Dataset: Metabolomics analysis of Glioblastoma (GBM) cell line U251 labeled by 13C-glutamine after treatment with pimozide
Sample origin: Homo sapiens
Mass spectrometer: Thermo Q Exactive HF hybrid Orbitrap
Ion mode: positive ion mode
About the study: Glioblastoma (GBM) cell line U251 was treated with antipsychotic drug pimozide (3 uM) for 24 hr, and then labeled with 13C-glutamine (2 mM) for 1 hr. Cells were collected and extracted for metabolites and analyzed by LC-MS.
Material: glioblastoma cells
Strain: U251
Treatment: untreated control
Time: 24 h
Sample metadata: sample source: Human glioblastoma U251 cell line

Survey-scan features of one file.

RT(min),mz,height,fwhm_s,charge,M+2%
5.80,77.039,1.7e5,2,-,-
5.80,121.064,1.6e5,3,-,-
5.80,118.065,7.8e5,2,-,-
5.80,152.056,7.7e5,3,-,-
5.80,210.050,7.3e5,2,-,-
5.80,91.054,7.0e5,3,-,-
5.80,273.048,6.9e5,3,-,-
5.80,500.246,6.5e5,4,-,-
5.80,306.059,5.4e5,2,-,-
5.80,546.290,5.1e5,3,-,-
5.80,484.250,4.1e5,4,1,-
5.80,562.282,4.1e5,4,-,-
5.80,574.283,3.5e5,3,-,-
5.80,502.262,3.5e5,4,-,-
5.80,558.287,3.4e5,4,-,-
5.80,290.085,3.3e5,2,-,-
5.80,428.224,3.3e5,4,-,-
5.80,528.279,3.1e5,4,-,-
5.80,470.235,3.0e5,3,-,-
5.80,93.070,2.9e5,3,-,-
5.80,620.324,2.4e5,1,-,-
5.80,354.164,2.4e5,3,-,-
5.80,632.323,2.4e5,1,-,-
5.80,576.299,2.2e5,3,-,-
5.80,454.240,2.2e5,3,-,-
5.80,463.351,1.7e5,3,-,-
5.80,95.049,1.6e5,3,-,-
5.81,188.068,1.1e6,2,-,-
5.81,414.209,6.1e5,5,-,-
5.81,400.170,5.1e5,2,-,-
5.81,257.074,4.0e5,3,-,-
5.81,268.104,3.9e5,3,-,-
5.81,440.224,2.8e5,4,-,-
5.81,482.237,2.5e5,1,-,-
5.81,280.026,2.2e5,2,-,-
5.81,438.210,1.9e5,1,-,-
5.81,488.247,7.9e5,4,1,-
5.81,74.096,5.9e5,30,-,-
5.81,166.694,2.4e5,1,-,-
5.81,204.042,6.7e5,3,-,-
5.81,426.209,6.2e5,4,1,-
5.81,331.164,3.4e5,2,-,-
5.81,501.252,2.1e5,2,-,-
5.81,229.154,2.0e5,6,-,-
5.82,472.252,6.6e5,5,-,-
5.82,105.070,1.9e5,2,-,-
5.82,559.291,1.7e5,1,-,-
5.82,544.274,2.1e5,2,-,-
5.82,514.263,2.1e5,3,-,-
5.82,602.315,1.9e5,1,-,-
5.82,540.279,1.6e5,3,-,-
5.82,560.304,1.5e5,3,-,-
5.83,174.077,2.9e5,2,-,-
5.83,512.246,1.5e5,2,-,-
5.83,232.023,1.5e5,2,-,-
5.83,138.091,6.3e5,111,-,-
5.83,222.112,4.3e5,43,-,-
5.83,296.258,3.0e5,137,-,-
5.83,486.268,2.3e5,4,-,-
5.83,279.159,2.2e5,13,-,-
5.83,353.204,1.6e5,3,-,-
5.83,136.075,1.5e5,3,-,-
5.84,237.087,4.5e5,3,-,-
5.84,354.211,2.3e5,5,-,-
5.84,60.056,2.0e5,15,-,-
5.85,147.121,5.2e5,20,-,-
5.85,61.048,1.6e5,5,-,-
5.85,306.190,2.1e5,14,-,-
5.85,181.108,2.6e5,3,-,-
5.85,361.125,1.9e5,4,-,-
5.85,338.216,1.8e5,4,-,-
5.86,292.175,2.6e5,5,1,-
5.86,280.175,1.6e5,4,-,-
5.86,320.205,1.5e5,6,-,-
5.86,271.115,3.1e5,4,-,-
5.86,345.151,2.6e5,4,1,-
5.86,285.130,2.0e5,4,-,-
5.86,287.089,1.9e5,3,-,-
5.86,403.194,1.6e5,3,-,-
5.86,269.136,1.8e5,4,-,-
5.87,233.095,1.8e5,5,-,-
5.87,255.120,1.5e5,3,-,-
5.87,329.156,3.0e5,4,-,-
5.88,219.079,1.9e5,5,-,-
5.89,241.154,5.9e5,21,-,-
5.89,178.086,3.8e5,7,-,-
5.90,319.222,1.5e5,6,-,-
5.91,221.092,5.8e5,9,-,-
5.91,203.081,1.9e5,7,-,-
5.91,554.313,1.5e5,4,-,-
5.91,528.301,5.3e5,5,-,-
5.91,394.243,4.0e5,15,-,-
5.91,351.184,3.9e5,4,-,-
5.91,267.058,2.4e5,2,-,-
5.91,131.672,1.9e5,2,-,-
5.91,132.533,1.9e5,2,-,-
5.91,462.268,1.6e5,1,-,-
5.91,246.042,1.6e5,3,-,-
5.91,154.084,2.7e5,3,-,-
5.91,484.274,1.9e5,5,-,-
